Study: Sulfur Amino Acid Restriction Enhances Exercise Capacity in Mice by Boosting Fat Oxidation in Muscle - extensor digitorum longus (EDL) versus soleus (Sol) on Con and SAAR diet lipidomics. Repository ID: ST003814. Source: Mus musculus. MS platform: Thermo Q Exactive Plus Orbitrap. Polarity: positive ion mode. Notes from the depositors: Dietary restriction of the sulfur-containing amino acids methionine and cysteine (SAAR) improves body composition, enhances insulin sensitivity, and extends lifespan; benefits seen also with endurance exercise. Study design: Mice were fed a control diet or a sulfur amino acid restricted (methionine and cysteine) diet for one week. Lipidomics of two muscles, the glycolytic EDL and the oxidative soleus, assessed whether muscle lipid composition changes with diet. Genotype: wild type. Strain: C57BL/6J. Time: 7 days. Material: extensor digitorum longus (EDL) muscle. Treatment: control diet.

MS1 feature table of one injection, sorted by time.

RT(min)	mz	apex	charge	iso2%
6.77	606.349	1.9e6	-	-
6.77	532.312	1.6e6	-	-
6.77	446.275	1.6e6	-	-
6.77	645.309	1.3e6	1	-
6.77	307.190	1.3e6	-	-
6.77	251.128	1.1e6	-	-
6.77	293.211	1.1e6	-	-
6.77	460.327	1.1e6	-	-
6.77	486.343	1.1e6	-	-
6.77	468.332	1.1e6	-	-
6.77	768.401	1.0e6	-	-
6.77	682.364	9.5e5	-	-
6.77	604.333	9.0e5	-	-
6.77	571.273	8.9e5	-	-
6.77	694.364	8.8e5	-	-
6.77	383.242	6.8e5	-	-
6.77	698.360	6.7e5	-	-
6.77	830.439	6.6e5	-	-
6.77	528.353	6.5e5	-	-
6.77	618.385	6.4e5	-	-
6.77	514.301	6.2e5	-	-
6.77	648.359	6.1e5	-	-
6.77	349.201	5.9e5	-	-
6.77	365.232	5.7e5	-	-
6.77	544.312	5.6e5	-	-
6.77	283.154	5.5e5	-	-
6.77	630.385	5.4e5	-	-
6.80	404.264	2.0e6	-	-
6.80	488.322	1.8e6	1	-
6.80	504.317	1.7e6	-	-
6.80	416.300	1.7e6	-	-
6.80	414.285	1.6e6	-	-
6.80	516.317	1.6e6	-	-
6.80	293.175	1.5e6	-	-
6.80	369.227	1.5e6	-	-
6.80	472.327	1.5e6	-	-
6.80	430.316	1.4e6	-	-
6.80	456.332	1.4e6	-	-
6.80	514.337	1.3e6	-	-
6.80	484.327	1.3e6	-	-
6.80	325.237	1.2e6	-	-
6.80	456.295	1.2e6	-	-
6.80	279.195	1.1e6	-	-
6.80	756.401	1.1e6	-	-
6.80	828.459	1.0e6	-	-
6.80	576.338	1.0e6	-	-
6.80	444.332	9.3e5	-	-
6.80	398.326	9.3e5	-	-
6.80	546.364	8.9e5	-	-
6.80	740.407	8.4e5	-	-
6.80	650.375	8.3e5	-	-
6.80	668.385	8.3e5	-	-
6.80	616.463	8.0e5	-	-
6.80	736.412	8.0e5	-	-
6.80	560.379	7.8e5	-	-
6.80	544.348	7.6e5	-	-
6.80	542.369	7.4e5	-	-
6.80	437.272	6.8e5	-	-
6.80	530.369	6.5e5	-	-
6.80	454.316	6.3e5	-	-
6.80	391.209	6.0e5	-	-
6.80	289.180	5.9e5	-	-
6.80	766.422	5.9e5	-	-
6.80	771.420	5.7e5	-	-
6.80	616.406	5.6e5	-	-
6.80	396.311	5.6e5	-	-
6.80	706.401	5.5e5	-	-
6.80	570.364	5.2e5	-	-
6.80	886.501	5.1e5	-	-
6.80	690.406	5.1e5	-	-
6.80	722.397	4.6e5	-	-
6.80	685.341	4.5e5	-	-
6.82	722.432	1.3e6	1	-
6.82	516.353	1.2e6	-	-
6.82	335.222	1.2e6	-	-
6.82	738.427	1.1e6	1	-
6.82	412.342	9.8e5	-	-
6.82	624.323	9.1e5	-	-
6.82	902.496	8.4e5	-	-
6.82	470.348	7.5e5	-	-
6.82	316.248	7.5e5	-	-
6.82	796.469	7.3e5	-	-
6.82	636.395	6.7e5	-	-
6.82	512.358	6.6e5	-	-
6.82	399.141	6.3e5	-	-
6.82	792.365	6.3e5	-	-
6.82	704.422	5.5e5	-	-
6.82	482.348	5.3e5	-	-
6.82	690.443	4.9e5	-	-
6.84	323.221	1.9e6	-	-
6.84	320.207	1.4e6	-	-
6.84	632.401	1.0e6	-	-
6.84	255.122	7.5e5	-	-
6.84	281.211	7.4e5	-	-
6.84	812.464	6.8e5	-	-
6.87	333.167	6.9e5	-	-
6.87	623.384	4.2e5	-	-
6.89	558.364	1.1e6	1	-
6.89	267.195	1.1e6	-	-
6.89	706.437	8.1e5	-	-
